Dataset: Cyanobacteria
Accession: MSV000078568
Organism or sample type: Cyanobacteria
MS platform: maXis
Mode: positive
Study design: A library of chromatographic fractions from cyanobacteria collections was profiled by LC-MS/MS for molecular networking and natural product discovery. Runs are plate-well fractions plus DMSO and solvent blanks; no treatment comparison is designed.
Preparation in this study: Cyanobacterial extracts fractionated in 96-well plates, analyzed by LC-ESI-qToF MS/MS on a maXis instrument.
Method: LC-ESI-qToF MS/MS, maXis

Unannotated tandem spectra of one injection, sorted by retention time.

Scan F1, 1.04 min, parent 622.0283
162.987 9
177.113 9
221.156 9
237.076 8
239.036 8
282.021 9
285.101 9
289.934 8
383.112 9
459.836 8
462.965 8
474.434 9
477.147 8
486.549 8
492.347 8
502.909 8
571.554 8
583.789 8
596.650 9
602.112 9
618.335 8
622.027 100

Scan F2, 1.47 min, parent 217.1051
87.112 11
97.997 22
107.003 15
116.005 38
117.007 17
137.002 27
139.010 11
139.083 10
140.025 11
140.998 12
146.007 100
147.006 10
148.005 10
157.015 15
159.009 13
166.112 11
176.008 18
176.932 13
177.005 10
181.091 10
194.940 11
217.104 28

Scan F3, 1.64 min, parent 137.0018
79.012 6
80.872 6
82.970 6
89.979 5
90.984 6
97.994 12
98.994 7
99.970 7
107.001 45
108.996 6
109.015 4
114.970 6
116.006 100
116.936 5
118.027 6
118.066 5
121.104 6
125.012 19
127.034 7
133.027 6
134.979 5
135.057 8

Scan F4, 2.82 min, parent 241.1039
127.036 2
134.039 2
135.045 2
147.083 2
154.023 1
162.973 11
163.144 2
163.974 2
172.024 2
180.985 4
185.055 1
192.034 2
198.999 2
205.092 1
210.223 2
211.082 2
213.063 2
224.061 3
239.091 3
239.126 4
239.153 2
241.105 100

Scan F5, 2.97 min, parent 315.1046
111.040 5
171.112 7
179.067 9
189.165 6
194.061 5
199.156 6
217.108 7
218.115 5
219.116 6
221.076 10
227.062 7
235.096 7
237.158 8
265.701 5
274.133 6
279.164 8
289.084 5
312.287 5
313.139 7
313.163 6
313.169 14
315.105 100

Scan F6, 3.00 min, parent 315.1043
117.076 6
147.078 6
151.076 6
165.046 6
168.958 5
177.961 6
179.107 5
192.097 6
193.083 5
195.100 5
203.108 6
221.078 6
229.964 5
236.018 7
238.143 12
239.088 15
239.126 8
254.180 6
261.121 8
271.117 6
289.070 5
315.104 100

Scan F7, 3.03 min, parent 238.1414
62.994 7
111.082 8
120.081 7
131.083 7
149.130 8
151.058 7
153.029 7
160.048 9
162.086 8
162.971 7
164.067 7
165.044 7
182.051 8
187.055 8
187.156 9
195.071 7
210.078 7
217.052 8
217.093 8
228.130 7
236.131 7
238.143 100

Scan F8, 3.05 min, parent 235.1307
48.015 41
107.050 41
120.877 41
131.067 43
139.055 45
142.023 42
145.116 42
160.045 44
160.073 48
176.065 50
185.039 52
193.034 50
196.082 52
203.057 49
218.112 43
219.145 48
220.139 45
224.087 43
233.117 46
233.154 100
233.202 41
235.133 98

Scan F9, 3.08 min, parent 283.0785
112.866 9
123.039 9
162.092 9
164.111 10
169.087 10
178.085 15
178.128 18
193.083 14
195.137 25
204.057 10
205.092 10
206.118 21
223.094 29
235.092 11
237.074 14
238.144 18
239.092 21
257.132 9
263.123 15
265.040 10
281.135 100
283.078 69

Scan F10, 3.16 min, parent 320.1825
109.102 6
116.972 8
133.070 8
133.109 7
141.019 6
146.112 6
155.072 7
161.059 6
162.969 9
173.083 6
188.113 6
211.098 6
221.849 7
223.152 6
225.977 5
241.103 20
246.003 6
259.100 6
260.138 7
303.154 6
305.175 6
320.184 100

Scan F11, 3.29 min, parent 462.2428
106.027 8
123.101 7
147.084 8
149.056 7
149.096 8
153.021 9
173.127 7
177.086 10
207.062 8
219.092 10
235.053 12
250.179 27
331.184 8
340.120 8
341.174 7
345.168 15
366.450 9
393.157 8
408.154 8
427.669 8
460.270 22
462.244 100

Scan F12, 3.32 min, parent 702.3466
139.041 9
243.165 8
280.123 8
311.138 11
363.175 16
365.193 11
406.251 9
425.195 11
432.047 8
471.111 9
472.180 8
508.255 10
526.248 22
554.252 13
598.777 9
611.309 9
620.342 8
621.364 9
630.750 11
638.353 49
639.354 13
702.348 100

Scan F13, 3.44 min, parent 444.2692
179.025 7
190.133 7
205.092 7
235.117 6
250.181 8
263.106 7
283.149 6
349.176 7
366.816 6
394.218 20
396.207 11
399.071 6
411.240 6
412.230 7
416.678 6
426.238 12
427.240 8
427.280 7
428.237 8
441.289 7
442.232 16
444.271 100

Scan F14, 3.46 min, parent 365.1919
124.050 24
149.057 29
165.052 47
165.092 22
195.098 20
205.084 26
206.127 40
207.100 99
208.101 26
221.111 22
247.130 95
248.133 22
279.119 100
280.118 23
301.140 28
319.152 61
329.171 21
331.186 90
347.177 27
363.139 20
363.181 26
365.196 58

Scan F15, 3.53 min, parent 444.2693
158.102 6
250.173 7
271.068 7
288.141 6
288.918 6
317.064 6
320.080 6
322.187 6
331.155 6
339.669 6
366.164 7
367.185 6
376.199 7
383.167 7
394.221 17
395.229 9
412.240 8
426.244 9
427.239 16
428.230 9
442.129 7
444.271 100

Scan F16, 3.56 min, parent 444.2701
129.033 5
199.145 5
205.058 4
250.177 6
289.176 4
295.197 5
300.120 4
309.173 5
320.185 7
321.188 12
322.134 4
322.196 12
332.061 5
378.259 5
394.215 10
395.679 5
396.206 6
410.213 9
412.244 8
442.214 7
442.259 18
444.273 100

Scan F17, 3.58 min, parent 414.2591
103.984 3
121.063 5
160.131 3
188.075 3
188.110 3
197.173 3
231.109 3
241.079 3
253.083 5
275.083 3
285.085 4
286.131 3
310.174 3
317.128 4
326.212 5
335.212 3
340.050 3
384.252 4
398.232 4
399.218 4
412.245 37
414.260 100

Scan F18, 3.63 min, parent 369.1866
117.074 10
121.028 10
145.065 22
173.054 10
207.101 14
208.167 14
210.087 9
219.980 11
222.134 13
227.103 18
241.099 13
251.127 11
284.135 13
289.177 14
322.181 10
333.198 13
340.230 12
343.185 10
359.357 10
367.148 14
367.208 23
369.189 100

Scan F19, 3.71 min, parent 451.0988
165.098 9
195.038 9
196.165 9
198.217 9
199.137 8
225.074 9
229.078 19
269.083 9
282.989 11
285.193 11
299.170 9
311.164 8
332.101 8
370.891 9
388.892 9
389.213 11
393.244 9
418.224 9
448.216 9
449.162 13
449.223 9
451.100 100

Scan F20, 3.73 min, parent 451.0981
127.881 5
162.139 5
171.117 5
172.097 5
226.075 5
257.174 6
270.223 5
277.094 5
323.221 5
350.170 5
355.140 6
359.168 6
360.191 5
365.160 5
371.143 6
372.049 5
373.236 5
390.243 7
407.073 5
448.221 44
449.224 16
451.100 100

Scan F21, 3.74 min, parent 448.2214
109.069 8
133.057 9
174.135 8
199.035 9
200.036 11
209.044 10
212.071 9
212.958 11
222.089 13
233.113 9
245.086 9
269.069 9
348.083 9
350.084 9
351.183 9
355.189 9
373.145 10
413.236 9
413.277 9
428.279 9
446.251 14
448.227 100

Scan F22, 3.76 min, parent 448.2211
103.054 7
109.107 6
147.083 6
149.030 8
150.926 7
167.070 6
215.142 9
235.035 6
251.103 5
251.163 8
257.120 7
301.194 6
337.201 6
348.137 6
374.194 6
415.233 6
430.126 8
431.229 5
445.242 8
446.212 19
446.249 9
448.224 100

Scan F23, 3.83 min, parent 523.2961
156.050 12
161.127 12
195.091 12
250.922 12
251.163 100
252.161 12
253.106 23
262.074 12
273.030 13
273.142 90
274.151 26
275.205 12
292.196 21
294.096 21
295.162 14
308.116 12
312.168 12
313.139 21
488.260 15
521.056 13
521.275 26
523.297 62

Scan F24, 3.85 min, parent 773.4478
235.101 8
249.078 28
253.112 9
267.090 19
267.126 49
268.129 9
273.143 100
274.148 13
285.137 76
303.140 19
321.136 36
339.147 18
451.244 9
477.251 32
495.299 37
496.300 11
523.296 12
531.299 37
532.308 13
549.309 39
550.315 11
773.448 40

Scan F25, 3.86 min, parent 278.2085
143.080 3
149.028 4
151.854 3
159.909 4
171.031 3
190.129 7
202.133 3
205.072 3
223.101 3
236.110 3
239.141 5
247.178 4
248.168 6
252.804 4
253.117 5
257.279 3
259.131 4
259.211 4
261.147 4
261.217 3
269.226 3
278.209 100

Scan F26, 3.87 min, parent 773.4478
249.077 40
253.110 25
267.128 76
268.124 22
273.144 66
285.098 16
285.138 76
303.145 64
321.139 34
322.136 20
339.149 17
437.216 35
448.223 20
450.220 16
451.235 20
477.251 100
495.296 64
496.296 27
531.298 97
532.301 22
549.307 43
773.448 39

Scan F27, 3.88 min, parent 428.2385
115.111 8
147.079 7
163.072 6
183.060 21
184.060 8
185.058 10
200.080 17
250.183 7
251.176 7
294.125 25
295.125 17
296.120 12
305.996 6
376.204 18
378.201 8
378.250 7
384.250 8
394.210 14
396.213 11
408.222 8
410.226 10
428.241 100

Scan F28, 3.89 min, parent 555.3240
98.055 7
119.087 8
161.815 8
192.064 8
192.150 7
206.972 7
211.060 8
215.057 8
228.117 8
237.111 8
245.114 12
251.161 12
267.103 7
273.063 8
273.144 100
274.147 40
309.146 22
327.153 28
327.218 12
329.192 7
379.141 9
379.688 7

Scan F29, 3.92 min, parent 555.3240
131.086 8
186.060 8
186.128 9
221.162 8
233.074 8
251.163 8
273.143 100
274.147 37
275.149 10
295.104 8
303.120 9
303.154 8
309.145 18
327.154 26
327.208 10
328.164 10
366.404 8
416.097 8
438.195 10
445.210 9
489.186 8
553.349 11

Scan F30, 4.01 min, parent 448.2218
151.083 1
251.160 1
404.088 1
424.966 1
446.197 1
446.250 7
448.224 100

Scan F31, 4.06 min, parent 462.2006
114.870 10
127.072 8
171.104 9
173.141 9
179.142 9
189.048 8
191.078 8
215.992 9
234.084 9
241.105 8
244.956 11
251.168 8
254.129 11
265.020 9
291.148 8
318.096 10
331.196 9
332.095 9
427.262 8
459.145 9
460.266 19
462.200 100

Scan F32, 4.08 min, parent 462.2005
137.058 3
150.960 3
158.066 3
163.072 3
189.113 3
218.068 3
249.072 3
251.168 3
254.129 3
279.228 3
285.172 3
349.663 3
356.130 3
389.236 3
426.731 3
428.227 3
446.208 6
459.295 4
459.328 3
460.224 3
460.269 5
462.202 100

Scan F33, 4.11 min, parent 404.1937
160.079 7
168.037 7
176.069 8
178.085 22
190.063 7
193.108 7
208.172 10
219.080 7
247.169 8
285.131 10
309.150 7
329.166 7
337.184 8
354.211 11
356.220 30
372.217 16
374.232 8
388.238 12
401.242 12
402.214 7
402.361 7
404.194 100

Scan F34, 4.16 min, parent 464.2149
276.071 4
277.085 6
279.080 4
288.074 4
318.085 31
319.093 11
320.080 4
355.203 4
410.235 4
414.181 11
415.182 6
416.188 11
417.174 6
419.138 4
435.197 4
446.207 18
447.216 13
448.206 5
449.202 5
461.305 6
462.200 29
464.217 100

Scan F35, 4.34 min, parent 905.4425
227.092 3
240.102 3
241.109 3
277.083 13
278.084 4
279.080 10
280.083 3
318.087 15
319.087 6
320.084 5
414.183 12
415.187 4
416.189 6
417.189 4
432.188 4
446.209 13
447.211 3
448.200 3
464.217 100
465.219 18
466.215 28
467.216 10

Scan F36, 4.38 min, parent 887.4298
147.078 3
240.104 4
242.111 3
249.087 2
277.082 15
278.087 4
279.087 3
318.088 3
410.209 8
411.208 3
414.176 3
444.200 4
446.206 100
447.210 25
448.216 34
449.218 11
450.216 9
462.192 3
464.216 52
465.218 20
466.219 11
467.220 4

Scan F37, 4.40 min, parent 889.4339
151.972 4
185.079 4
240.031 4
277.084 24
279.079 8
285.074 4
316.104 5
320.106 4
350.120 4
410.199 4
412.204 4
445.865 5
446.206 100
447.210 27
448.206 32
449.207 8
450.221 14
451.221 4
464.217 56
465.220 12
466.212 20
482.186 4

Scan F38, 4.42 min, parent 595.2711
195.091 5
205.078 5
235.096 5
241.110 6
247.009 5
279.045 6
300.182 6
307.196 5
309.168 5
310.212 6
315.194 8
321.142 5
327.183 5
328.195 5
354.150 5
364.088 5
369.162 5
370.135 5
414.175 6
426.255 10
486.228 5
595.273 100

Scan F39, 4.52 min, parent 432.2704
125.094 7
161.134 8
174.058 7
179.082 8
225.985 7
248.142 7
250.179 13
268.103 7
271.097 7
301.158 7
315.188 7
353.064 6
364.186 6
372.243 7
375.164 10
400.267 9
407.374 8
415.184 8
429.252 8
430.219 18
430.258 38
432.270 100

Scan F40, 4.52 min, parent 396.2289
120.094 28
161.096 27
165.089 29
179.069 32
183.056 29
197.072 37
198.083 29
199.102 29
214.095 43
240.089 29
285.168 28
295.182 28
311.123 47
331.129 32
349.205 35
364.205 74
365.209 38
366.201 48
367.202 44
393.970 31
394.221 57
396.225 100

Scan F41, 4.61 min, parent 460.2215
148.089 17
175.005 13
199.067 26
234.074 15
240.108 13
240.966 16
253.194 13
262.061 14
276.067 14
290.093 14
296.144 14
306.090 15
310.140 21
318.046 19
318.085 100
332.106 22
379.285 15
410.240 16
412.238 18
418.202 14
446.201 19
460.226 22

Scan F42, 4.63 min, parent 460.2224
137.058 34
163.102 30
194.136 51
230.103 29
280.110 31
282.109 39
290.092 34
310.113 32
310.142 65
318.085 95
339.379 33
368.128 28
408.228 31
410.225 58
412.253 35
416.202 62
418.211 32
446.209 97
447.230 41
457.271 46
458.270 33
460.224 100

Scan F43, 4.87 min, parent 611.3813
163.034 14
193.049 15
199.064 21
207.063 24
211.064 67
229.076 100
230.080 25
231.083 14
237.084 17
247.087 39
248.089 16
295.164 17
307.159 69
308.160 26
325.168 79
326.175 27
343.178 65
344.181 40
355.174 17
383.170 13
479.263 13
495.244 14

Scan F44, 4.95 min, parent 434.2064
135.073 1
165.097 1
195.961 1
207.096 1
208.084 1
223.199 1
229.073 1
307.145 1
309.231 1
315.196 1
316.194 1
319.229 1
333.199 1
334.213 1
336.255 1
343.178 1
344.010 1
345.169 1
355.171 1
374.188 1
415.249 1
434.208 100

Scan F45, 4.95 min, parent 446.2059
157.105 4
161.074 4
202.090 4
211.064 4
214.110 4
229.072 9
247.088 5
257.113 4
344.101 4
360.115 4
396.219 4
410.232 5
411.157 4
412.224 14
414.224 9
415.212 4
429.295 5
443.195 4
444.205 5
444.254 5
444.290 4
446.207 100

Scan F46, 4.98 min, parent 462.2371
145.067 2
145.828 2
147.085 2
153.019 2
155.101 2
160.991 2
165.130 2
202.954 3
207.109 3
211.065 5
219.092 2
250.966 2
275.201 6
339.415 3
341.703 2
343.188 2
347.029 2
430.200 3
444.185 2
447.312 4
460.264 3
462.239 100

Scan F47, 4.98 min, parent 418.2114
51.957 2
105.074 3
133.070 2
145.022 2
157.145 2
207.099 8
263.018 3
276.210 2
277.232 3
287.934 2
293.114 2
309.208 5
317.095 2
332.173 2
349.164 4
355.214 4
357.310 3
362.028 2
399.221 2
400.236 2
415.294 3
418.211 100

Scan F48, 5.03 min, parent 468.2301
187.042 6
191.130 5
210.078 5
243.140 5
247.081 5
257.091 6
276.925 5
293.208 9
297.214 6
307.149 5
322.162 6
371.243 6
406.217 7
406.652 5
430.257 5
435.413 5
439.922 6
440.199 8
449.254 6
465.239 35
466.235 100
468.230 22

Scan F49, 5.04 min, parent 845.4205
338.208 3
374.185 5
434.207 100
435.210 26
436.205 37
437.209 8

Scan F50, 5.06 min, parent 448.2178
98.059 11
100.078 9
152.112 11
156.151 9
157.145 10
166.137 9
168.100 12
199.075 27
206.133 9
215.104 11
229.074 10
250.122 10
259.079 10
339.958 9
354.203 28
354.292 10
414.175 9
414.219 19
415.227 14
445.281 9
446.205 89
448.218 100

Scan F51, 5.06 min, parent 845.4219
313.147 2
338.210 3
374.185 6
376.193 3
419.210 2
427.690 2
434.208 100
435.209 43
436.205 32
437.212 5
438.227 3
467.236 3
512.311 7

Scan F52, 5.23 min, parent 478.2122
131.087 12
141.075 12
153.063 11
160.120 12
161.132 9
168.080 11
195.090 12
216.097 11
223.131 10
228.963 9
311.106 9
322.044 9
336.083 9
348.710 9
419.066 10
430.180 10
442.187 13
450.273 9
462.391 10
468.992 12
476.209 12
478.209 100

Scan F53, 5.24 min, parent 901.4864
462.238 100
463.241 32
464.235 36
465.238 9

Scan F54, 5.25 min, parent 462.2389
145.066 1
394.234 1
460.230 1
462.240 100

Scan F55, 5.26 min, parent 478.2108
133.102 7
140.983 7
146.126 8
161.134 7
173.096 7
196.092 6
198.107 7
215.095 8
231.166 7
236.125 7
245.117 6
263.141 6
293.073 7
300.158 6
335.081 8
367.650 7
370.146 10
373.212 7
418.296 7
428.179 7
454.164 6
478.211 100

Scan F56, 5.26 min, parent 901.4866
462.238 100
463.241 30
464.236 32
465.239 8

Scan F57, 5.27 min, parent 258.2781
139.008 32
145.064 100
149.098 28
165.130 29
169.100 28
171.130 27
202.017 29
206.033 27
211.069 28
216.141 29
224.086 28
225.124 31
233.061 27
233.101 27
234.113 70
235.108 29
240.108 34
241.068 30
249.115 89
250.103 31
256.301 27
258.276 93

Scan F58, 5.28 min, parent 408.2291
145.067 18
156.046 13
156.139 14
180.059 17
183.058 15
197.074 22
198.066 25
229.100 13
230.096 14
268.171 19
309.171 21
309.211 16
311.205 17
317.170 14
333.204 12
352.204 44
372.253 45
373.253 32
376.203 37
378.289 12
380.195 18
408.231 100

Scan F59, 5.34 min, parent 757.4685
126.975 8
167.090 9
229.112 8
230.036 9
259.115 7
291.097 7
305.140 9
310.941 10
326.222 8
341.218 8
357.220 8
436.218 8
448.406 7
457.223 7
457.270 8
463.239 13
466.148 9
525.239 8
562.120 9
621.045 7
626.313 7
757.469 100

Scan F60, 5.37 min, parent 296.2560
135.119 8
156.139 9
159.115 10
160.136 8
165.133 8
170.116 8
184.171 13
185.136 9
212.012 9
220.165 9
221.156 10
225.077 8
232.124 8
254.125 10
258.279 9
265.879 8
266.247 100
267.250 8
268.254 9
276.205 12
294.210 13
296.258 22
